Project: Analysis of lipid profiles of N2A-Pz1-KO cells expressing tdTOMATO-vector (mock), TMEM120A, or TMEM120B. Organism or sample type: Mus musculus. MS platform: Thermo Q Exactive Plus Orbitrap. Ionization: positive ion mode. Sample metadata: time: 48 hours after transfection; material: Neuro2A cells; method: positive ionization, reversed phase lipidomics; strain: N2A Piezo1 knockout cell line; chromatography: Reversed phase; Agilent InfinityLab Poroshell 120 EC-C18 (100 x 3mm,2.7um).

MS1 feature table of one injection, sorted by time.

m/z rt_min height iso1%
1305.2165 17.50 3.6e5 114
564.9883 17.50 3.3e5 -
529.4394 17.50 3.1e5 -
944.8628 17.50 3.1e5 96
1988.8739 17.50 2.5e5 -
1337.3344 17.50 2.3e5 -
1267.2012 17.50 2.2e5 -
1298.1721 17.50 1.8e5 -
462.3420 17.52 1.5e6 32
285.2572 17.52 5.0e5 -
520.4358 17.52 5.0e5 37
658.6507 17.52 4.6e5 50
472.4356 17.52 4.0e5 -
370.3661 17.52 3.8e5 -
1010.8944 17.52 2.7e5 55
238.2121 17.52 2.4e5 -
369.1250 17.52 2.2e5 -
1293.2174 17.53 1.1e6 78
1319.2331 17.53 1.1e6 98
643.6210 17.53 9.5e5 -
1331.2322 17.53 8.4e5 -
1332.3147 17.53 7.1e5 -
950.9097 17.53 6.4e5 60
386.3772 17.53 6.2e5 -
287.2728 17.53 6.1e5 20
478.3887 17.53 5.5e5 -
939.8558 17.53 5.4e5 -
1316.2944 17.53 4.8e5 48
679.6258 17.53 4.4e5 -
689.6924 17.53 3.9e5 60
273.2572 17.53 3.9e5 -
266.2433 17.53 3.9e5 -
972.9306 17.53 3.9e5 48
1303.2707 17.53 3.9e5 -
229.1947 17.53 3.7e5 -
1325.2705 17.53 3.6e5 -
215.1791 17.53 2.9e5 -
397.3823 17.53 2.9e5 -
548.4668 17.53 2.8e5 -
1284.2390 17.53 2.7e5 -
958.9137 17.53 2.6e5 85
205.1948 17.53 2.5e5 -
962.0098 17.53 2.3e5 -
651.6068 17.53 2.2e5 60
271.2415 17.53 2.1e5 -
860.8893 17.54 1.8e6 71
824.8055 17.54 1.2e6 54
964.9255 17.54 6.0e5 86
259.2416 17.54 4.9e5 25
1020.9540 17.54 4.5e5 43
458.4199 17.54 3.6e5 -
301.2885 17.54 3.1e5 -
299.2728 17.54 2.7e5 -
530.4417 17.54 2.7e5 -
487.3923 17.54 2.2e5 -
228.1955 17.54 2.0e5 -
761.5876 17.54 1.8e5 -
982.8786 17.54 1.8e5 -
598.9389 17.54 1.7e5 -
674.5919 17.56 1.5e6 34
225.2089 17.56 9.8e5 -
372.3605 17.56 9.1e5 -
380.2791 17.56 4.0e5 -
1019.9500 17.56 3.8e5 -
1309.2505 17.56 2.9e5 107
1989.8798 17.56 2.9e5 73
230.0238 17.56 2.4e5 -
455.3871 17.56 1.9e5 -
673.6646 17.56 1.8e5 -
1332.2360 17.57 7.4e5 56
501.4079 17.57 4.1e5 -
515.4238 17.57 4.1e5 -
1324.1885 17.57 2.3e5 98
702.7019 17.57 2.0e5 -
369.3415 17.58 1.4e6 -
696.6647 17.58 1.3e6 54
990.9411 17.58 8.1e5 76
285.1535 17.58 7.9e5 -
492.4043 17.58 7.2e5 -
885.7870 17.58 5.2e5 75
705.7149 17.58 3.5e5 -
245.2259 17.58 2.3e5 -
1299.1761 17.58 2.2e5 -
911.8025 17.60 1.2e6 58
537.8786 17.60 4.9e5 -
1016.9568 17.60 4.6e5 -
1322.2432 17.60 2.1e5 -
851.8245 17.61 1.3e6 -
976.9255 17.61 7.9e5 67
597.9360 17.61 5.6e5 -
893.7921 17.63 5.5e5 62
1002.9410 17.63 5.0e5 70
961.8975 17.63 4.0e5 -
969.8873 17.63 3.1e5 -
855.7765 17.63 2.6e5 73
876.8367 17.64 1.4e6 61
369.3640 17.64 8.6e5 -
500.3707 17.64 3.7e5 -
698.6709 17.64 1.8e5 -
694.6488 17.66 9.1e5 56
1017.9600 17.66 3.5e5 -
369.3689 17.66 3.3e5 -
963.8338 17.66 3.1e5 80
881.7924 17.66 2.2e5 72
307.0991 17.66 1.9e5 -
937.8182 17.67 1.0e6 58
994.8998 17.67 1.9e5 64
914.8524 17.68 1.2e6 62
919.8076 17.68 2.1e5 68
968.8839 17.70 4.8e5 -
656.6335 17.70 2.4e5 -
479.3921 17.71 1.8e5 -
761.3042 17.71 1.8e5 -
383.3666 17.73 6.3e5 29
902.8523 17.73 2.8e5 72
687.6042 17.73 1.7e5 -
894.8475 17.74 4.8e5 57
449.3298 17.74 4.7e5 -
682.6502 17.74 4.5e5 -
1501.4200 17.74 1.8e5 120
868.8568 17.75 3.4e5 27
661.5888 17.75 2.5e5 51
821.7950 17.77 1.7e6 64
920.8634 17.77 6.0e5 71
1664.5644 17.77 2.2e5 109
1659.6094 17.77 2.2e5 135
538.5271 17.78 5.6e5 26
509.4924 17.78 3.1e5 43
579.5343 17.78 2.5e5 51
683.6527 17.80 2.7e5 -
964.8674 17.80 2.7e5 71
577.5185 17.80 2.2e5 -
448.3264 17.81 1.8e6 -
847.8104 17.81 1.2e6 65
593.5866 17.81 5.0e5 38
1685.6245 17.81 5.0e5 110
506.4201 17.81 4.2e5 -
551.5029 17.81 2.5e5 41
537.5237 17.82 1.5e6 -
893.8714 17.82 1.5e6 -
1690.5801 17.82 4.3e5 119
1711.6404 17.84 4.2e5 130
935.9182 17.85 1.7e6 35
946.8784 17.85 4.8e5 73
984.8938 17.85 3.5e5 75
1742.6108 17.85 2.5e5 105
605.5498 17.85 2.2e5 -
591.5705 17.87 1.6e6 45
974.9463 17.87 8.2e5 74
873.8253 17.87 4.6e5 67
1716.5956 17.87 4.3e5 106
1737.6550 17.87 2.2e5 143
563.5393 17.88 8.7e5 41
940.8680 17.88 6.4e5 70
954.7701 17.88 1.9e5 59
918.8822 17.89 1.1e6 60
960.9304 17.89 8.9e5 70
972.8943 17.89 2.1e5 65
966.8835 17.92 2.5e5 77
285.1172 17.97 5.9e5 -
921.8236 17.98 4.3e5 64
852.8372 17.99 9.7e5 60
913.8184 18.01 5.2e5 57
240.2682 18.01 3.3e5 18
978.9412 18.01 2.4e5 65
698.6701 18.01 2.0e5 -
369.3393 18.01 1.8e5 -
1019.9761 18.02 2.1e5 35
675.6043 18.04 1.8e6 48
670.6492 18.04 1.5e6 46
698.6811 18.04 2.7e5 -
939.8340 18.05 9.6e5 56
701.6198 18.05 6.1e5 56
1004.9569 18.05 3.5e5 -
724.6961 18.05 2.7e5 -
992.9570 18.05 2.1e5 -
878.8526 18.06 1.7e6 61
883.8081 18.06 2.6e5 71
1018.9725 18.08 2.7e5 -
996.9155 18.08 2.3e5 76
699.6849 18.08 1.8e5 -
965.8496 18.09 7.3e5 63
1005.9602 18.09 2.3e5 42
904.8682 18.11 9.4e5 59
1030.9722 18.11 2.2e5 67
986.9099 18.12 1.7e6 72
943.8873 18.13 3.6e5 -
991.8655 18.15 2.5e5 71
942.8839 18.18 5.2e5 -
887.8401 18.18 1.7e5 -
886.8370 18.19 1.8e5 -
930.8838 18.21 1.9e5 78
912.8524 18.23 3.1e5 72
537.5238 18.26 7.7e5 41
922.8787 18.26 3.2e5 73
896.8887 18.26 2.6e5 25
936.9307 18.28 1.3e6 66
950.9465 18.28 1.1e6 64
849.8265 18.28 8.3e5 63
948.8943 18.28 4.6e5 71
1741.6879 18.28 1.9e5 124
962.9463 18.29 1.2e6 75
593.5863 18.29 1.1e6 47
565.5550 18.29 1.1e6 43
1746.6429 18.29 2.4e5 111
1012.9257 18.29 1.9e5 -
1772.6585 18.29 1.8e5 -
976.9621 18.30 9.7e5 76
875.8417 18.30 7.7e5 -
974.9102 18.30 3.5e5 58
968.8998 18.30 1.8e5 -
563.5394 18.32 4.3e5 41
619.6018 18.33 4.3e5 38
876.8452 18.35 4.7e5 -
591.5706 18.35 4.7e5 -
901.8570 18.35 2.4e5 62
1773.6618 18.35 2.3e5 -
1767.7031 18.35 2.1e5 98
946.9141 18.38 6.9e5 65
988.9619 18.38 4.9e5 76
1002.9776 18.38 4.0e5 76
592.5740 18.39 2.2e5 -
923.8391 18.40 1.5e6 65
944.8996 18.43 1.5e6 71
914.8683 18.43 1.8e5 60
949.8551 18.46 2.7e5 68
880.8688 18.50 5.5e5 59
941.8499 18.50 5.3e5 71
1032.9886 18.52 2.5e5 -
911.8396 18.56 2.1e5 -
1047.0045 18.56 2.1e5 -
1033.9920 18.56 2.0e5 38
967.8655 18.57 8.7e5 70
906.8843 18.59 8.6e5 68
703.6359 18.59 2.7e5 58
268.2996 18.59 2.0e5 -
724.6961 18.60 6.4e5 62
932.9000 18.60 4.9e5 66
1016.9535 18.60 3.3e5 59
729.6515 18.60 2.4e5 61
698.6806 18.60 2.2e5 53
993.8812 18.62 6.1e5 72
1014.9417 18.64 9.0e5 71
970.9152 18.64 2.1e5 -
950.9102 18.76 2.4e5 60
565.5551 18.79 5.0e5 38
877.8578 18.79 4.2e5 61
537.5239 18.79 3.4e5 50
899.8394 18.80 1.7e6 69
964.9620 18.80 5.6e5 74
978.9778 18.80 4.5e5 71
1005.9967 18.84 3.5e5 45
621.6176 18.84 2.8e5 -
593.5864 18.86 3.3e5 47
903.8732 18.86 3.1e5 73
976.9256 18.86 3.0e5 70
591.5707 18.86 1.9e5 -
990.9776 18.87 6.6e5 69
1002.9413 18.87 1.8e5 72
1004.9934 18.89 4.9e5 -
563.5394 18.89 1.8e5 54
1016.9932 18.90 2.5e5 82
1031.0091 18.90 2.3e5 74
951.8704 18.91 9.9e5 71
974.9456 18.91 3.7e5 71
972.9310 18.96 7.7e5 -
973.9343 19.00 4.7e5 -
969.8813 19.06 3.8e5 75
908.9000 19.07 3.2e5 65
995.8970 19.13 5.7e5 71
934.9156 19.16 4.7e5 71
960.9313 19.16 2.4e5 69
1016.9574 19.18 1.7e6 76
1021.9128 19.18 3.3e5 75
752.7274 19.21 1.4e6 62
1042.9731 19.21 3.5e5 77
757.6827 19.23 5.9e5 57
780.7591 19.23 1.8e5 62
951.9441 19.38 3.3e5 26
905.8890 19.38 2.2e5 60
992.9934 19.40 3.2e5 75
1007.0093 19.41 2.8e5 61
565.5552 19.41 1.9e5 51
927.8707 19.43 1.1e6 67
1033.0249 19.44 2.4e5 80
1019.0090 19.45 3.4e5 73
977.9651 19.45 3.2e5 -
953.8862 19.47 1.2e6 69
979.9020 19.50 5.0e5 76
1002.9772 19.50 1.9e5 76
1000.9624 19.58 2.7e5 79
992.9573 19.70 7.3e5 77
936.9311 19.71 1.9e5 65
1018.9729 19.72 1.4e6 73
1023.9283 19.75 3.1e5 71
1044.9886 19.77 9.5e5 -
1049.9439 19.79 2.3e5 63
962.9468 19.79 2.1e5 78
1045.9920 19.81 7.2e5 40
1163.0521 19.82 2.3e5 -
1071.0043 19.85 2.6e5 71
1164.0555 19.88 1.8e5 -
785.7139 19.92 2.6e5 54
780.7586 19.94 6.3e5 57
759.6983 19.95 2.7e5 59
754.7429 19.99 2.6e5 57
955.9019 20.06 5.8e5 65
981.9175 20.14 5.6e5 71
1007.9333 20.15 2.2e5 71
1002.9780 20.18 7.7e5 73
1020.9888 20.39 3.1e5 79
1051.9598 20.42 2.2e5 82
1047.0043 20.46 9.4e5 71
1073.0199 20.52 8.9e5 75
1191.0833 20.53 2.8e5 -
1077.9752 20.53 2.1e5 86
1192.0868 20.58 2.3e5 40
1099.0357 20.63 3.2e5 80
369.3512 20.76 9.3e5 30
983.9333 20.82 2.4e5 -
978.9781 20.85 7.6e5 74
1009.9489 20.86 2.3e5 72
1004.9937 20.89 7.1e5 78
1031.0094 20.89 3.0e5 -
1032.0127 20.93 2.4e5 -
375.1563 21.14 3.3e5 -
1075.0355 21.23 6.0e5 81
1101.0512 21.31 6.8e5 77
1106.0065 21.33 1.8e5 83
1219.1143 21.36 1.8e5 80
1127.0669 21.41 2.5e5 85
369.3512 21.64 3.2e5 31
1007.0093 21.67 3.2e5 72
1033.0249 21.70 3.4e5 -
1034.0284 21.74 2.6e5 45
360.3233 21.86 5.2e5 -
261.1305 22.04 2.0e5 -
516.2085 22.08 4.4e5 24
273.1669 22.14 2.3e5 17
782.2836 22.18 3.0e5 -
365.1356 22.18 2.9e5 -
365.1054 22.18 2.7e5 -
271.9728 22.18 2.5e5 -
244.9539 22.18 2.5e5 -
383.2036 22.19 9.5e5 19
337.1043 22.19 3.2e5 20
399.1779 22.22 2.2e5 -
360.1499 22.22 2.0e5 -
515.0078 22.24 4.3e5 14
261.1094 22.24 1.9e5 -
433.0045 22.25 6.9e5 11
351.0013 22.26 9.6e5 9
284.9721 22.26 2.0e5 -
203.1126 22.28 7.3e5 -
874.6532 22.28 3.7e5 57
329.0068 22.28 2.9e5 14
846.6219 22.28 2.8e5 54
812.5416 22.28 2.8e5 46
215.1252 22.28 2.8e5 -
838.5593 22.29 2.0e5 49
818.5907 22.35 2.2e5 -
836.5433 22.37 1.8e5 51
790.5591 22.38 8.8e5 48
247.0037 22.39 6.0e5 -
762.5277 22.39 2.1e5 -
262.9812 22.48 1.8e6 -
203.1126 22.55 1.5e6 -
221.0867 22.56 3.8e5 10
319.0546 22.56 2.4e5 -
204.1134 22.58 2.2e5 -
221.0866 22.59 3.7e5 -
205.1102 22.59 2.5e5 -
404.9927 22.61 2.3e5 -
301.0441 22.63 4.8e5 -
322.9896 22.65 4.4e5 11
361.1015 22.65 2.2e5 15
317.0216 22.66 9.3e5 -
240.9865 22.66 1.9e5 -
205.0857 22.70 2.2e5 -
377.0790 22.70 2.0e5 18
338.9672 22.72 1.8e6 -
414.9532 22.72 3.6e5 11
496.9564 22.73 3.6e5 17
335.0321 22.74 3.8e5 11
205.0856 22.78 2.0e5 -
221.0866 22.84 2.7e5 -
225.0709 23.06 3.3e5 -
205.0856 23.06 1.9e5 -
205.0856 23.18 1.7e5 -
205.0856 23.34 1.9e5 -
262.9811 23.39 1.4e6 -
215.1251 23.50 3.2e5 -
205.0649 23.56 2.9e5 -
215.1251 23.57 3.3e5 -
262.9810 23.59 1.3e6 -
262.9811 23.64 1.3e6 -
262.9811 23.71 1.3e6 -
234.0545 23.76 5.1e5 -
262.9810 23.81 1.4e6 -
215.1254 23.81 3.5e5 -
205.0856 23.81 2.0e5 -
205.0649 23.85 3.1e5 -
262.9811 23.92 1.3e6 -
